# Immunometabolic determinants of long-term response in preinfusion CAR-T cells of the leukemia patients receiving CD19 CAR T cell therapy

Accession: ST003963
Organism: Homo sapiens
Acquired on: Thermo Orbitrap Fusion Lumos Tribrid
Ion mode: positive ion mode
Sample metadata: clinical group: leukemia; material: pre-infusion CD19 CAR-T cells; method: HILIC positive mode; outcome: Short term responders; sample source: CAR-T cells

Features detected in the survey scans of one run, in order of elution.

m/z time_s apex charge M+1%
182.081 340 1.0e5 - -
310.168 340 9.1e4 - -
364.142 340 8.8e4 - -
506.216 340 8.5e4 - -
97.076 341 4.6e5 - -
337.143 341 4.5e5 1 15
125.107 341 2.8e5 - -
284.099 341 1.7e5 - -
328.124 341 1.1e5 - -
229.004 341 9.5e4 - -
154.086 341 8.8e4 - -
83.060 341 5.7e5 - -
173.128 341 3.8e5 - -
122.081 341 2.3e5 - -
408.180 341 1.9e5 1 24
247.094 341 1.6e5 1 17
166.086 341 1.1e5 - -
182.109 341 8.6e4 - -
200.968 342 1.0e5 - -
208.934 342 1.0e5 - -
178.986 342 9.9e4 - -
90.091 343 7.5e5 1 5
193.002 343 2.8e5 - -
81.045 343 2.7e5 - -
176.139 343 2.5e5 - -
207.017 343 2.3e5 - -
80.948 343 1.8e5 - -
359.124 343 1.8e5 - -
165.991 343 1.5e5 - -
96.922 343 9.9e4 - -
214.984 343 8.9e4 - -
83.060 343 5.7e5 - -
194.997 343 1.1e5 - -
117.113 345 7.5e5 1 5
173.033 345 4.4e5 - -
291.108 345 1.4e5 - -
197.033 345 1.2e5 - -
529.209 345 1.2e5 - -
437.177 345 9.8e4 - -
435.179 345 9.4e4 - -
153.090 346 6.9e5 1 5
156.007 346 2.6e5 - -
531.206 346 1.7e5 - -
175.029 346 1.6e5 - -
214.060 346 1.4e5 - -
343.147 346 1.4e5 - -
237.047 346 1.3e5 - -
341.150 346 1.3e5 - -
247.120 346 1.3e5 - -
533.203 346 1.3e5 - -
90.091 347 4.1e5 - -
131.118 348 6.0e5 - -
168.149 348 9.1e4 - -
81.045 348 3.0e5 - -
207.017 349 2.4e5 - -
209.013 349 9.9e4 - -
392.246 349 1.8e5 - -
104.107 349 1.7e5 - -
200.968 350 1.1e5 - -
87.092 351 3.0e5 - -
352.215 352 1.1e5 - -
114.103 353 3.1e5 - -
264.159 353 1.8e5 - -
367.094 353 1.4e5 - -
210.100 353 1.2e5 - -
214.984 353 1.3e5 - -
101.071 354 8.6e5 - -
134.118 354 9.2e4 - -
71.060 354 2.1e5 - -
230.917 355 1.5e5 - -
118.123 356 1.7e5 - -
140.118 356 1.1e5 - -
208.934 356 1.8e5 - -
82.945 356 1.2e5 - -
275.110 357 1.3e5 - -
103.087 357 2.6e5 - -
116.082 357 9.6e4 - -
152.047 358 3.3e5 - -
97.076 359 4.3e5 - -
119.068 359 8.9e5 - -
122.081 359 3.1e5 - -
89.035 359 2.1e5 - -
186.953 360 1.0e5 - -
106.073 361 1.0e5 - -
140.002 362 8.4e5 - -
122.096 362 7.6e5 - -
83.060 362 6.5e5 - -
97.076 362 4.5e5 - -
269.012 362 3.4e5 - -
87.092 362 3.4e5 - -
167.079 362 2.5e5 - -
94.073 362 1.6e5 - -
331.053 362 9.8e4 - -
178.286 362 9.0e4 - -
499.043 362 8.6e4 - -
188.071 362 2.6e5 - -
91.054 362 1.6e5 - -
537.201 362 1.5e5 - -
245.067 362 1.2e5 - -
159.092 362 1.1e5 - -
149.079 362 9.7e4 - -
515.035 362 8.7e4 - -
168.086 363 4.3e5 - -
205.097 363 2.7e5 - -
310.979 363 1.6e5 - -
103.054 363 1.4e5 - -
132.052 363 1.1e6 - -
108.052 363 8.9e5 1 6
371.119 363 6.3e5 1 16
92.057 363 5.5e5 - -
283.031 363 4.6e5 - -
411.074 363 4.0e5 1 18
389.092 363 3.7e5 - -
134.117 363 3.6e5 - -
287.040 363 3.5e5 - -
336.049 363 3.3e5 - -
408.180 363 3.3e5 1 19
422.196 363 2.5e5 1 22
391.087 363 1.9e5 - -
120.076 363 1.9e5 - -
581.165 363 1.8e5 - -
285.026 363 1.8e5 - -
225.216 363 1.5e5 - -
327.008 363 1.4e5 - -
229.004 363 1.4e5 - -
599.138 363 9.8e4 - -
521.224 363 9.3e4 - -
210.050 363 9.1e4 - -
430.162 364 6.2e5 - -
252.020 364 5.9e5 - -
399.118 364 5.7e5 1 17
395.196 364 3.9e5 1 21
228.020 364 3.4e5 - -
337.143 364 3.3e5 - -
393.101 364 3.2e5 1 26
145.084 364 3.2e5 - -
189.072 364 2.9e5 - -
265.058 364 2.8e5 - -
103.050 364 2.1e5 - -
247.094 364 2.0e5 - -
293.057 364 1.8e5 - -
457.077 364 1.8e5 - -
481.121 364 1.7e5 - -
191.090 364 1.7e5 - -
528.198 364 1.7e5 - -
358.031 364 1.4e5 - -
333.080 364 1.3e5 - -
171.113 364 1.3e5 - -
612.182 364 1.2e5 - -
249.080 364 1.1e5 - -
199.999 364 9.6e4 - -
168.160 364 9.6e4 - -
182.081 364 8.5e4 - -
351.015 365 1.7e5 - -
305.084 365 1.0e5 - -
122.081 365 6.7e5 - -
158.012 365 2.4e5 - -
178.283 365 1.4e5 - -
271.009 365 1.2e5 - -
133.056 365 9.9e4 - -
284.099 365 8.9e4 - -
122.096 366 8.2e5 - -
131.118 366 7.5e5 - -
101.071 366 7.2e5 - -
83.060 366 6.4e5 - -
87.055 366 4.1e5 - -
119.090 366 3.9e5 - -
166.157 366 2.8e5 - -
157.975 366 2.0e5 - -
231.084 366 2.0e5 - -
80.131 366 1.9e5 - -
121.157 366 1.5e5 - -
350.971 366 1.5e5 - -
431.164 366 1.3e5 - -
158.118 366 1.0e5 - -
137.071 366 8.9e4 - -
165.051 367 1.5e5 - -
199.001 368 1.0e6 1 7
140.002 368 9.0e5 - -
181.029 368 6.7e5 1 8
105.066 368 4.2e5 - -
176.139 368 3.4e5 - -
176.092 368 3.0e5 - -
139.988 368 2.1e5 - -
200.023 368 1.9e5 - -
154.044 368 1.1e5 - -
98.071 368 4.1e5 - -
326.971 368 1.0e5 - -
121.040 368 9.9e4 - -
159.970 368 8.7e4 - -
167.049 369 7.2e5 - -
87.055 369 4.6e5 - -
187.144 369 1.8e5 - -
158.154 369 1.5e5 - -
554.905 369 9.2e4 - -
102.055 369 8.6e4 - -
97.076 370 5.1e5 - -
127.087 370 2.9e5 - -
95.060 370 2.7e5 - -
189.031 370 2.5e5 - -
